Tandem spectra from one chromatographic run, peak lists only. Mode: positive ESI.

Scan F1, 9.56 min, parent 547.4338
```
263.163 / 1000
547.431 / 422
264.166 / 332
298.352 / 227
217.120 / 192
305.136 / 151
545.412 / 121
319.202 / 93
435.215 / 93
211.020 / 90
514.243 / 90
105.072 / 88
271.230 / 88
295.169 / 88
77.041 / 85
429.345 / 85
488.393 / 85
521.439 / 85
425.196 / 82
545.362 / 79
502.391 / 68
299.347 / 58
```

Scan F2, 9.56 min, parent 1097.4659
```
133.087 / 1000
147.049 / 763
163.081 / 563
207.105 / 542
119.053 / 492
251.131 / 357
189.095 / 354
177.113 / 351
89.061 / 315
167.056 / 234
355.070 / 224
145.069 / 179
227.197 / 175
191.075 / 172
233.119 / 169
299.063 / 159
159.104 / 153
239.096 / 149
221.141 / 148
295.158 / 141
87.047 / 136
149.040 / 131
```

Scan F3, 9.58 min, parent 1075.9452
```
133.086 / 1000
207.105 / 645
147.048 / 630
119.054 / 531
163.079 / 469
177.113 / 444
189.094 / 398
251.132 / 398
239.095 / 300
89.061 / 285
295.156 / 254
299.063 / 223
225.042 / 195
425.252 / 175
233.122 / 173
355.068 / 173
208.106 / 157
145.068 / 135
383.211 / 133
994.630 / 130
159.101 / 123
115.077 / 120
```

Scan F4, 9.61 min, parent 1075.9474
```
133.088 / 1000
207.105 / 966
147.048 / 842
251.132 / 634
163.079 / 600
119.054 / 587
189.095 / 477
177.114 / 408
167.057 / 270
239.094 / 267
233.123 / 261
159.103 / 241
299.062 / 228
89.062 / 225
165.059 / 200
145.068 / 186
221.136 / 184
208.108 / 173
469.277 / 158
164.080 / 123
295.156 / 119
355.075 / 116
```

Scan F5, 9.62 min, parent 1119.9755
```
133.087 / 1000
147.048 / 838
119.054 / 830
207.105 / 742
251.130 / 742
163.079 / 561
89.062 / 524
239.094 / 390
177.113 / 386
159.103 / 376
189.095 / 301
299.060 / 301
557.336 / 245
167.057 / 241
221.139 / 232
233.120 / 196
165.060 / 192
355.072 / 187
514.310 / 173
1117.989 / 172
208.108 / 167
1118.387 / 161
```

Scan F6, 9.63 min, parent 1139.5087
```
133.087 / 1000
207.106 / 804
163.080 / 791
147.048 / 611
251.132 / 470
119.053 / 445
177.113 / 353
89.061 / 265
189.095 / 232
159.103 / 228
115.075 / 214
299.061 / 182
145.068 / 165
355.069 / 163
239.097 / 156
233.120 / 153
191.075 / 146
208.107 / 135
221.140 / 135
295.155 / 124
167.058 / 123
225.047 / 113
```

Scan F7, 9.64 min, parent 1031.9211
```
207.106 / 1000
119.053 / 655
133.088 / 503
239.095 / 440
227.201 / 419
147.047 / 384
163.080 / 374
251.132 / 306
89.061 / 296
159.102 / 286
145.068 / 225
167.059 / 193
355.070 / 193
225.046 / 188
189.095 / 184
1029.724 / 175
148.051 / 165
208.107 / 159
177.113 / 139
221.141 / 133
239.151 / 131
221.084 / 129
```

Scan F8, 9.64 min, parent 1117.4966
```
133.087 / 1000
147.049 / 860
207.106 / 835
163.080 / 653
119.053 / 633
89.061 / 472
251.132 / 451
177.114 / 444
189.095 / 390
239.097 / 336
167.057 / 286
159.104 / 280
355.070 / 261
148.050 / 167
299.062 / 159
145.069 / 157
249.154 / 144
233.120 / 128
131.072 / 125
251.057 / 116
295.105 / 116
208.107 / 115
```

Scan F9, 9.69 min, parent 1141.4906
```
133.087 / 1000
207.105 / 837
147.048 / 665
119.054 / 630
251.133 / 592
163.079 / 561
177.115 / 479
89.062 / 350
189.095 / 335
159.104 / 289
115.077 / 237
239.095 / 222
145.070 / 209
208.106 / 168
167.056 / 159
1141.486 / 159
233.122 / 136
221.138 / 135
295.158 / 133
299.066 / 129
165.061 / 128
339.182 / 126
```

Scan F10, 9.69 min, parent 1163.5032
```
133.087 / 1000
207.106 / 688
147.048 / 626
119.054 / 623
177.114 / 623
189.094 / 562
251.132 / 561
163.079 / 535
89.061 / 329
225.043 / 243
134.091 / 223
239.096 / 220
159.103 / 211
299.065 / 203
115.074 / 198
191.076 / 196
167.054 / 176
1163.509 / 174
90.066 / 165
295.157 / 163
221.139 / 161
355.071 / 161
```

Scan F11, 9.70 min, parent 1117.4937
```
133.088 / 1000
207.106 / 897
163.079 / 797
119.054 / 697
147.048 / 672
251.132 / 583
177.114 / 511
189.096 / 395
239.096 / 384
159.104 / 372
89.061 / 356
233.121 / 268
299.065 / 263
355.073 / 198
145.070 / 195
191.073 / 155
115.075 / 149
167.058 / 148
134.092 / 140
295.157 / 139
208.108 / 132
225.045 / 126
```

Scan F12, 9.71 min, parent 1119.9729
```
133.087 / 1000
119.053 / 883
207.106 / 785
147.048 / 697
163.080 / 646
251.131 / 636
89.061 / 454
177.113 / 429
239.095 / 372
115.077 / 289
299.062 / 287
167.055 / 276
225.043 / 264
189.094 / 253
145.070 / 239
295.158 / 208
1119.971 / 196
149.046 / 191
159.104 / 190
191.074 / 181
208.109 / 175
355.068 / 171
```

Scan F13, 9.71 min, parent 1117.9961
```
133.087 / 1000
207.106 / 875
119.054 / 657
147.048 / 646
251.132 / 481
163.080 / 405
89.061 / 392
177.112 / 341
233.123 / 284
189.095 / 247
225.045 / 175
145.069 / 174
167.057 / 158
159.102 / 148
239.095 / 148
557.332 / 148
205.126 / 134
252.133 / 130
469.283 / 128
208.107 / 120
164.081 / 115
231.141 / 115
```

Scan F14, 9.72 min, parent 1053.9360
```
133.087 / 1000
207.105 / 669
147.048 / 666
119.053 / 578
163.079 / 542
251.131 / 467
177.115 / 324
189.094 / 282
89.062 / 260
167.057 / 257
149.044 / 239
239.097 / 203
425.259 / 201
221.138 / 174
223.062 / 166
233.120 / 164
295.155 / 158
1053.936 / 150
145.070 / 148
249.150 / 148
134.094 / 146
299.061 / 144
```

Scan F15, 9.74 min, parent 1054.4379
```
119.052 / 1000
133.088 / 923
251.131 / 856
163.078 / 771
207.105 / 740
239.095 / 650
147.047 / 545
189.095 / 519
177.113 / 481
89.061 / 473
225.044 / 306
355.070 / 239
425.256 / 226
167.056 / 219
249.150 / 190
209.109 / 182
145.068 / 180
165.077 / 167
134.092 / 165
513.315 / 159
191.073 / 157
120.057 / 154
```

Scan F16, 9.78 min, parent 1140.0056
```
207.107 / 1000
133.087 / 974
147.048 / 824
251.132 / 822
163.079 / 702
119.053 / 700
89.061 / 390
189.096 / 389
177.113 / 344
239.096 / 320
145.070 / 245
134.090 / 230
427.237 / 218
233.121 / 214
249.151 / 186
167.055 / 183
299.060 / 178
295.157 / 173
252.133 / 150
115.077 / 145
355.071 / 142
309.188 / 141
```

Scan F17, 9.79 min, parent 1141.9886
```
119.054 / 1000
207.105 / 878
163.079 / 799
133.087 / 751
147.048 / 589
251.132 / 480
177.112 / 420
89.062 / 412
239.095 / 363
167.057 / 217
299.062 / 217
189.096 / 205
233.121 / 205
159.101 / 196
355.069 / 192
145.068 / 185
252.134 / 174
225.044 / 169
1141.976 / 169
295.158 / 161
226.043 / 137
221.138 / 125
```

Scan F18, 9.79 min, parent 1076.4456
```
119.053 / 1000
207.106 / 977
133.086 / 838
163.079 / 622
251.132 / 565
147.049 / 555
1073.351 / 407
189.093 / 389
177.111 / 326
159.101 / 318
299.062 / 297
225.044 / 274
252.132 / 264
89.062 / 260
115.077 / 256
233.123 / 231
356.068 / 222
145.069 / 214
167.059 / 210
239.096 / 204
148.050 / 189
191.074 / 189
```

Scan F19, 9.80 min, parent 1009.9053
```
207.105 / 1000
133.087 / 743
147.048 / 602
163.078 / 583
189.096 / 556
119.053 / 521
145.070 / 500
251.129 / 378
255.230 / 340
89.061 / 328
283.264 / 292
227.199 / 280
117.093 / 243
239.095 / 226
167.056 / 210
191.077 / 210
115.078 / 178
221.087 / 176
134.092 / 164
177.113 / 156
233.175 / 151
299.064 / 149
```

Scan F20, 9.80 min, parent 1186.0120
```
133.086 / 1000
251.131 / 690
207.105 / 645
163.078 / 593
119.053 / 544
147.050 / 520
89.061 / 435
159.102 / 373
177.114 / 359
239.097 / 329
115.077 / 293
167.057 / 281
1186.018 / 251
175.096 / 241
223.064 / 178
233.119 / 173
145.069 / 170
225.041 / 147
135.100 / 146
429.088 / 144
357.069 / 137
149.046 / 133
```

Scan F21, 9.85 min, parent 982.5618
```
509.241 / 1000
510.244 / 389
511.241 / 230
527.251 / 227
147.048 / 215
245.230 / 153
133.087 / 132
982.566 / 98
189.094 / 92
528.256 / 81
251.130 / 74
89.062 / 73
512.241 / 69
191.074 / 68
207.106 / 59
145.067 / 52
235.099 / 51
497.277 / 46
341.056 / 44
246.229 / 41
227.220 / 40
263.244 / 40
```

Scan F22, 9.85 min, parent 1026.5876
```
509.242 / 1000
510.243 / 373
1026.586 / 329
147.049 / 300
177.112 / 278
511.244 / 263
133.087 / 247
527.252 / 208
119.053 / 186
191.074 / 186
145.070 / 153
207.105 / 153
245.229 / 144
159.101 / 141
251.131 / 139
163.079 / 122
283.178 / 122
227.211 / 110
512.243 / 105
89.062 / 100
233.029 / 100
541.299 / 100
```

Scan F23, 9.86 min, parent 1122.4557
```
1122.448 / 1000
133.087 / 961
119.053 / 743
207.106 / 699
147.048 / 610
177.112 / 594
163.079 / 460
239.096 / 456
251.132 / 456
1119.599 / 391
89.061 / 383
189.096 / 315
1120.601 / 307
167.055 / 296
1119.968 / 282
159.103 / 273
233.119 / 267
148.051 / 219
225.045 / 194
355.075 / 185
145.070 / 184
252.128 / 171
```

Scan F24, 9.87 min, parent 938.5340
```
509.243 / 1000
510.241 / 471
147.048 / 226
245.232 / 219
511.243 / 215
527.250 / 194
191.075 / 177
938.533 / 132
528.252 / 116
133.087 / 103
453.242 / 97
145.069 / 81
512.238 / 76
189.094 / 74
89.062 / 73
246.230 / 67
327.252 / 67
283.265 / 63
227.223 / 56
615.360 / 48
195.050 / 46
279.125 / 46
```

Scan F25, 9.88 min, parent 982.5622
```
509.243 / 1000
511.241 / 372
510.243 / 294
147.048 / 269
207.103 / 180
527.255 / 162
982.560 / 154
245.231 / 153
177.114 / 144
145.068 / 140
227.203 / 135
283.263 / 130
133.088 / 113
89.060 / 88
191.076 / 87
189.096 / 83
119.054 / 82
553.278 / 70
251.130 / 69
528.252 / 69
355.071 / 66
980.650 / 66
```

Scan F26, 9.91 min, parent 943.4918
```
943.492 / 1000
615.365 / 495
289.120 / 462
327.250 / 400
941.695 / 342
616.364 / 225
511.236 / 218
191.077 / 184
510.240 / 169
941.606 / 163
512.247 / 153
147.050 / 150
862.572 / 115
863.580 / 101
940.640 / 99
863.041 / 97
283.266 / 91
825.611 / 91
166.089 / 89
349.190 / 89
613.328 / 89
245.232 / 87
```

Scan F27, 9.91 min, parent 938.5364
```
509.242 / 1000
510.242 / 547
327.253 / 349
191.074 / 343
289.117 / 331
615.363 / 323
511.242 / 298
147.050 / 284
189.094 / 204
527.254 / 200
145.070 / 176
195.053 / 167
165.058 / 163
133.086 / 155
246.231 / 141
529.257 / 129
453.246 / 127
235.106 / 122
159.103 / 112
177.114 / 112
245.228 / 112
453.293 / 108
```

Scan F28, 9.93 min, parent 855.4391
```
855.441 / 1000
510.242 / 69
177.113 / 64
511.235 / 62
227.202 / 60
89.060 / 57
133.088 / 57
225.044 / 48
147.048 / 42
853.625 / 42
512.246 / 40
111.081 / 39
503.298 / 39
438.283 / 37
195.054 / 34
325.168 / 33
283.175 / 33
299.062 / 33
599.424 / 33
327.209 / 30
149.133 / 29
255.230 / 29
```

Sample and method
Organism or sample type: Homo sapiens
Acquired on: maXis
Study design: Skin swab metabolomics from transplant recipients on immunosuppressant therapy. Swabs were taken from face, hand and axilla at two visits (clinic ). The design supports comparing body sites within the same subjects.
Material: face skin swab
Extract: methanol 100%
Clinical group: transplant recipients, chronic illness
Treatment: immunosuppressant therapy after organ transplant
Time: lab visit
Side: Right
Method: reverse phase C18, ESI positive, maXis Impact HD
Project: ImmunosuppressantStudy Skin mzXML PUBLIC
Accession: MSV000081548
